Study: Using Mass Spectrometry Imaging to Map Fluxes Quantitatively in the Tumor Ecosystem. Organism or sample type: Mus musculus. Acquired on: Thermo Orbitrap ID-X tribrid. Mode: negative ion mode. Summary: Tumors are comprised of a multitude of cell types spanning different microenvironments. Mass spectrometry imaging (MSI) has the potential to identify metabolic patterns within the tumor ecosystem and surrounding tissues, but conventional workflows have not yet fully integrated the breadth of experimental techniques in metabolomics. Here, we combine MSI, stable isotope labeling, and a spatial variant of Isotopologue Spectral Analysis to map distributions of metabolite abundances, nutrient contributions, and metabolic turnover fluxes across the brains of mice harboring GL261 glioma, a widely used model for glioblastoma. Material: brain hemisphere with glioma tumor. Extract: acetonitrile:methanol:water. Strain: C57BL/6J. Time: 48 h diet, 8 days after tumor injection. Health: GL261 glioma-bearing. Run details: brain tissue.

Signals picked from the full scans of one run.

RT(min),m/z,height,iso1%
7.63,266.088,2.0e3,-
7.67,571.068,3.7e4,31
7.67,577.088,3.2e4,-
7.67,576.084,3.2e4,-
7.67,578.091,3.1e4,-
7.67,575.081,2.6e4,-
7.67,579.094,2.5e4,43
7.67,574.078,1.7e4,-
7.67,573.074,1.4e4,-
7.67,570.064,7.8e3,-
7.67,568.058,4.7e3,-
7.67,569.061,4.3e3,-
7.67,178.054,3.8e3,-
7.67,121.041,3.8e3,-
7.67,130.087,3.8e3,-
7.67,174.041,3.7e3,-
7.67,288.542,2.1e3,-
7.67,599.069,2.0e3,-
7.67,287.037,1.9e3,-
7.70,166.054,1.5e4,-
7.70,179.020,1.3e4,-
7.70,191.020,6.2e3,-
7.70,125.900,3.2e3,-
7.70,129.019,2.9e3,-
7.70,196.013,2.4e3,-
7.70,170.997,2.3e3,-
7.70,287.539,2.3e3,-
7.70,598.067,2.0e3,-
7.70,285.030,2.0e3,-
7.70,593.050,2.0e3,-
7.70,132.030,2.0e3,-
7.70,467.051,2.0e3,-
7.70,293.129,1.9e3,-
7.73,174.957,3.2e4,-
7.73,255.233,3.1e4,-
7.73,93.001,2.9e4,-
7.73,365.061,2.7e4,-
7.73,283.264,1.6e4,-
7.73,126.905,1.5e4,-
7.73,100.986,6.9e3,-
7.73,176.039,6.3e3,19
7.73,178.046,5.8e3,-
7.73,389.049,5.6e3,-
7.73,98.025,5.3e3,-
7.73,175.036,4.6e3,-
7.73,179.049,4.4e3,-
7.73,281.249,4.3e3,-
7.73,121.029,4.0e3,-
7.73,460.027,3.9e3,-
7.73,102.056,3.8e3,-
7.73,390.053,3.8e3,-
7.73,391.056,3.5e3,-
7.73,180.522,3.3e3,-
7.73,465.044,2.9e3,-
7.73,183.030,2.7e3,-
7.73,440.028,2.5e3,-
7.73,180.053,2.5e3,-
7.73,428.091,2.4e3,-
7.73,482.009,2.2e3,-
7.73,129.056,2.2e3,-
7.73,388.046,2.1e3,-
7.73,80.975,2.0e3,-
7.73,183.532,1.9e3,-
7.76,112.986,1.8e4,-
7.76,118.998,1.4e4,-
7.76,76.969,1.2e4,-
7.76,150.012,7.8e3,-
7.76,384.032,7.7e3,12
7.76,177.043,5.2e3,-
7.76,80.965,3.3e3,-
7.76,430.097,3.1e3,-
7.76,429.094,2.9e3,-
7.76,116.035,2.8e3,-
7.76,392.060,2.1e3,-
7.79,87.045,2.2e3,-
7.83,74.025,3.8e3,-
7.83,194.940,3.4e3,-
7.83,411.022,3.4e3,-
7.83,118.951,2.8e3,-
7.83,142.051,2.5e3,-
7.83,180.952,2.5e3,-
7.83,412.025,2.0e3,-
7.86,87.009,8.0e3,-
7.86,90.028,6.2e3,-
7.86,252.983,4.3e3,-
7.86,402.995,4.1e3,-
7.86,408.012,3.3e3,-
7.86,196.929,3.2e3,-
7.86,173.957,2.9e3,-
7.86,115.040,2.4e3,-
7.86,96.985,2.3e3,-
7.89,88.988,2.9e4,-
7.89,156.946,2.4e4,-
7.89,76.969,1.1e4,-
7.89,100.986,8.2e3,-
7.89,157.123,7.0e3,10
7.89,116.927,6.5e3,-
7.89,75.009,5.5e3,-
7.89,166.957,5.0e3,-
7.89,410.018,3.5e3,-
